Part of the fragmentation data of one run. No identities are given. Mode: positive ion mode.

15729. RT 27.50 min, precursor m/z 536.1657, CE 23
63.998:0.157
82.986:0.166
86.078:0.150
89.059:0.140
100.899:0.142
101.121:0.156
202.066:0.304
202.089:0.311
223.175:0.149
281.052:0.245
299.062:1.000
415.037:0.464
431.107:0.143
464.795:0.162
478.896:0.159
503.109:0.228

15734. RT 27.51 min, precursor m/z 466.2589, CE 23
64.063:0.908
76.887:0.793
120.836:1.000
243.209:0.793
337.210:0.794

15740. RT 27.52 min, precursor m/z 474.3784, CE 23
50.737:0.945
50.798:0.872
94.653:0.877
115.735:0.935
117.810:0.849
191.925:0.871
214.443:0.834
265.536:0.866
305.461:0.904
308.544:1.000
313.694:0.850

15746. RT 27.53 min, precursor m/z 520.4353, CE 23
71.516:0.995
72.108:0.812
72.806:1.000
73.359:0.850
108.946:0.949
121.912:0.787
129.628:0.829
186.614:0.857
214.698:0.868
233.639:0.896
316.465:0.777

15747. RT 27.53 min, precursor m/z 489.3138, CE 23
198.023:0.099
199.071:0.081
223.054:0.095
298.755:0.102
301.286:0.095
313.991:0.092
377.188:0.744
433.250:1.000
489.313:0.329

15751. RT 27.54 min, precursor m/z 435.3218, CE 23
80.951:0.985
86.921:0.911
229.011:0.940
349.280:0.801
425.275:1.000
432.351:0.926

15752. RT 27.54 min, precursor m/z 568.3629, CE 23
67.850:1.000
69.680:0.897
71.042:0.789
78.685:0.810
151.440:0.924
171.628:0.841
181.268:0.838
247.346:0.843
270.763:0.812
483.273:0.984

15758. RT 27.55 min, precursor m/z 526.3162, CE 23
133.086:0.562
238.960:0.456
276.737:0.438
327.201:1.000

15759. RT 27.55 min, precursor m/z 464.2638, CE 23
64.984:0.764
82.091:0.929
176.027:0.892
284.130:1.000

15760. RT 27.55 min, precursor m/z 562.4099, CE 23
76.006:0.860
124.954:0.851
133.829:0.871
201.231:1.000
307.747:0.758
415.271:0.847
462.798:0.933
475.001:0.830
496.839:0.825
547.526:0.824

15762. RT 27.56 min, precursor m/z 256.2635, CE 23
256.263:1.000

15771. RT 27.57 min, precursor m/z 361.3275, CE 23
88.978:0.040
141.859:0.048
153.916:0.041
176.140:0.041
202.066:0.073
328.269:0.047
361.327:1.000

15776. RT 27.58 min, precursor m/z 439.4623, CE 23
53.953:0.498
81.943:0.578
232.289:0.572
423.331:1.000

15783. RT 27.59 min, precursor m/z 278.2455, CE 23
80.948:0.176
82.977:0.133
149.023:0.789
153.097:0.143
181.805:0.144
278.245:1.000

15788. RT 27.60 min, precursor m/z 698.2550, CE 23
100.944:0.246
189.114:0.203
221.084:0.464
239.095:0.708
295.103:0.917
341.303:0.223
369.122:1.000
398.199:0.226
461.917:0.242

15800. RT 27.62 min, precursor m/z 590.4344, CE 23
65.896:0.276
102.128:1.000
202.066:0.394
244.891:0.227
330.062:0.237

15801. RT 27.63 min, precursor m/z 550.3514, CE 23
61.968:0.887
74.109:1.000
168.124:0.838
286.878:0.901
517.718:1.000

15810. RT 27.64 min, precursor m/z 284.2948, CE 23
284.295:1.000

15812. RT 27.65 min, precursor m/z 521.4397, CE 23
88.952:0.925
170.853:0.885
254.777:1.000
256.835:0.887
267.155:0.973
299.061:0.808
395.958:0.953

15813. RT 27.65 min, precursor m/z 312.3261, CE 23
51.550:0.052
59.785:0.053
68.498:0.045
80.624:0.047
93.504:0.047
107.316:0.046
112.011:0.052
136.441:0.048
312.326:1.000

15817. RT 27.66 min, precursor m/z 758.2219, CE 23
149.045:0.110
167.056:0.129
184.074:0.098
221.085:0.203
225.044:0.119
239.096:0.176
281.051:0.407
295.103:0.065
299.062:1.000
341.018:0.105
355.070:0.457
359.029:0.373
415.036:0.424
429.088:0.660
503.107:0.656
758.218:0.071

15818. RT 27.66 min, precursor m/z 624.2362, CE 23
149.939:0.464
187.071:0.585
215.070:0.492
239.095:1.000
264.924:0.477
295.102:0.797
382.169:0.582
481.696:0.612
497.103:0.498

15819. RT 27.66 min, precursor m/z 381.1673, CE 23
63.941:0.019
149.851:0.017
204.818:0.016
234.071:0.016
282.149:0.018
312.033:0.017
381.167:1.000

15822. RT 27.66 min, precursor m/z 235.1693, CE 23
88.978:0.012
235.169:1.000

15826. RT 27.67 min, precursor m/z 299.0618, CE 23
53.002:0.227
173.800:0.299
225.127:0.710
257.758:0.281
299.062:1.000

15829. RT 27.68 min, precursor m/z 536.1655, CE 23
104.100:0.233
281.051:0.309
290.719:0.268
299.062:1.000
338.672:0.230
415.037:0.489
471.981:0.321
503.108:0.518

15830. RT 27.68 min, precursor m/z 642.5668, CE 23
135.080:0.803
176.803:0.788
195.230:0.792
289.173:0.948
326.708:0.782
353.924:0.982
430.519:0.937
506.199:1.000
620.914:0.757

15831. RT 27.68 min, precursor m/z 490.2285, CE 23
125.911:0.069
188.006:0.082
351.339:0.069
378.192:0.337
433.251:0.100
434.254:0.546
490.229:1.000

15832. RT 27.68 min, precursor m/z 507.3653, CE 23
73.972:0.039
182.195:0.052
202.066:0.081
244.001:0.044
302.064:0.050
396.479:0.043
501.804:0.041
507.366:1.000

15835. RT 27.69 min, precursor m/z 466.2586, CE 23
51.103:0.918
90.281:0.744
105.392:1.000
108.834:0.804
130.397:0.956
381.204:0.929
389.535:0.981

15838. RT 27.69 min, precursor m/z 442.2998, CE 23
69.070:0.038
442.300:1.000

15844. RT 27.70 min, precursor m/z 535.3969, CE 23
63.907:0.043
83.902:0.044
281.052:0.063
299.062:0.172
415.035:0.079
503.107:0.050
535.397:1.000

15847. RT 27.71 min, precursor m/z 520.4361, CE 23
102.127:1.000
102.850:0.787
104.025:0.774
120.020:0.798
159.838:0.914
340.351:0.849

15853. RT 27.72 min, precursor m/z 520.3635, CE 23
71.095:0.693
100.931:0.946
203.140:0.712
252.883:1.000
263.841:0.891
477.221:0.865

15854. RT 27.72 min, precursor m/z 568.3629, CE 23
75.873:0.812
168.887:0.945
189.227:0.867
205.872:0.755
294.750:1.000
422.146:0.823

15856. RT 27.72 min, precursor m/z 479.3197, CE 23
77.882:0.770
102.999:0.868
164.208:0.803
175.088:1.000
237.828:0.941
378.325:0.883

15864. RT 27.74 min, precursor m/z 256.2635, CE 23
256.263:1.000

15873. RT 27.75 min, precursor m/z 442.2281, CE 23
53.991:0.052
171.792:0.046
269.843:0.044
415.803:0.042
442.228:1.000

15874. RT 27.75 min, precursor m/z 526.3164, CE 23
57.790:0.806
87.193:0.838
95.112:0.924
125.781:0.781
169.302:0.830
273.167:0.831
327.201:1.000

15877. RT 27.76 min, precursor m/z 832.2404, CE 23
107.967:0.078
137.114:0.045
139.098:0.048
149.046:0.051
221.085:0.133
229.887:0.048
235.891:0.048
239.095:0.160
245.754:0.046
267.992:0.051
281.052:0.104
295.104:0.079
299.061:0.333
355.070:1.000
359.026:0.071
405.314:0.057
415.036:0.132
429.089:0.150
489.056:0.066
492.016:0.057
567.144:0.049
689.212:0.051

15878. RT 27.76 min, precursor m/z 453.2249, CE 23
59.931:0.074
121.055:0.078
156.974:0.068
165.965:0.070
198.995:0.072
408.342:0.080
453.225:1.000

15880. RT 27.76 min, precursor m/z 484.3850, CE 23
67.065:0.778
73.085:0.774
86.938:0.752
209.118:0.768
209.963:0.746
399.176:0.849
467.358:1.000
475.900:0.821

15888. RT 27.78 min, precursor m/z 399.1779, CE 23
70.065:0.006
104.045:0.007
134.117:0.016
376.435:0.008
380.353:0.008
392.977:0.008
399.178:1.000

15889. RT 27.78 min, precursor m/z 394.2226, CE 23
90.003:0.688
101.901:0.747
201.070:0.874
317.293:1.000

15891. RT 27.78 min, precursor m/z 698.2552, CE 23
88.119:0.232
177.158:0.216
188.934:0.212
221.085:0.481
225.043:0.249
239.095:0.659
279.235:0.244
295.103:0.977
369.122:1.000
494.849:0.269
498.926:0.237
512.692:0.283
606.144:0.253

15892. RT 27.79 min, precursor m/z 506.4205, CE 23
77.120:1.000
79.291:0.890
189.919:0.891
235.458:0.966
235.611:0.854
267.587:0.844

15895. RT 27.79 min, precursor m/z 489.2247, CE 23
53.931:0.025
79.938:0.028
107.865:0.023
159.018:0.022
305.199:0.020
377.188:0.025
418.997:0.036
433.251:0.063
489.225:1.000

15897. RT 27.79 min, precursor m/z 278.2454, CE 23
51.076:0.223
149.024:0.252
209.970:0.216
224.117:0.225
254.927:0.224
278.245:1.000

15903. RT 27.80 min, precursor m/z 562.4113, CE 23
66.097:1.000
172.914:0.989
352.742:0.968
424.761:0.968

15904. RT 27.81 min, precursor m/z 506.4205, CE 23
202.089:1.000
202.096:0.670
231.968:0.749
355.221:0.611
382.244:0.652

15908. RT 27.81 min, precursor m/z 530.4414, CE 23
82.074:0.955
133.861:0.945
151.020:0.920
236.017:0.957
332.818:0.935
348.923:0.897
430.441:1.000
443.205:0.874
499.477:0.850

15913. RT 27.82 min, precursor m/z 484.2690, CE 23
89.060:0.193
118.149:0.143
158.077:0.160
181.200:0.148
221.203:0.158
255.046:0.156
399.180:0.195
467.358:0.251
484.273:1.000

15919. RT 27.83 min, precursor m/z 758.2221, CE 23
80.948:0.048
88.978:0.062
149.045:0.145
167.056:0.127
221.084:0.169
225.044:0.070
239.095:0.152
281.051:0.462
285.010:0.050
295.104:0.069
299.062:1.000
332.787:0.046
341.019:0.114
355.070:0.521
359.028:0.462
359.054:0.044
369.123:0.044
415.036:0.455
429.088:0.751
429.124:0.054
503.107:0.652
758.221:0.074

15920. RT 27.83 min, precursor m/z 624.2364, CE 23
88.978:0.849
141.958:0.648
163.020:0.751
221.084:0.809
251.957:0.666
261.795:0.679
266.866:0.741
295.103:1.000
347.807:0.763
364.805:0.731
445.088:0.720

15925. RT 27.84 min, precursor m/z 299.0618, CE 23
144.948:0.383
202.066:0.637
225.128:0.600
231.028:0.414
244.288:0.373
245.905:0.446
246.980:0.425
299.062:1.000

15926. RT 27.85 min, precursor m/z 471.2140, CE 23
182.188:0.091
216.010:0.089
332.244:0.086
466.128:0.087
471.214:1.000

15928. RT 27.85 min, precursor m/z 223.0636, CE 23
66.946:0.102
88.978:0.106
97.918:0.112
99.988:0.106
190.831:0.123
196.995:0.097
207.932:0.110
223.064:1.000

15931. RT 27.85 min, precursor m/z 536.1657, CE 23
209.023:0.178
281.051:0.185
299.062:1.000
300.065:0.171
378.344:0.195
415.037:0.524
421.746:0.170
503.108:0.268

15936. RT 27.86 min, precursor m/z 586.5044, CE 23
133.085:0.521
202.066:1.000
214.271:0.526
222.931:0.612

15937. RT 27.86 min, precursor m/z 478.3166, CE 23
55.931:0.908
73.965:0.851
104.107:0.915
130.888:1.000
255.196:0.931
378.870:0.874
404.684:0.922

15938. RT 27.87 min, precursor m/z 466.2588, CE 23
131.121:0.222
195.213:0.195
203.085:1.000
225.058:0.212

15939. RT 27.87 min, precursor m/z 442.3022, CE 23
54.963:0.062
63.047:0.057
74.039:0.057
78.016:0.061
90.955:0.066
97.869:0.053
162.045:0.057
265.082:0.058
331.079:0.059
395.245:0.062
442.301:1.000

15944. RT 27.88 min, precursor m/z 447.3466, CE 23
66.899:0.340
116.078:0.314
163.855:0.316
181.817:0.353
192.202:0.368
197.876:0.349
202.089:0.710
213.972:0.362
317.230:0.304
321.947:0.355
348.046:0.344
354.307:0.337
366.238:0.385
429.147:1.000

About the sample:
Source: Homo sapiens
Acquired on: Thermo Orbitrap Exploris 240
Preparation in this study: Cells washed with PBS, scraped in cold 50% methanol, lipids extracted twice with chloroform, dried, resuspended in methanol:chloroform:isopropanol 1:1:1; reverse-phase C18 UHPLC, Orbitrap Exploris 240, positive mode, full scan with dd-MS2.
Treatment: HCMV infection (TB40/E-GFP)
Strain: HFF-hTERT fibroblasts
Material: cultured fibroblast cells
Time: 48 hours post infection
Sample: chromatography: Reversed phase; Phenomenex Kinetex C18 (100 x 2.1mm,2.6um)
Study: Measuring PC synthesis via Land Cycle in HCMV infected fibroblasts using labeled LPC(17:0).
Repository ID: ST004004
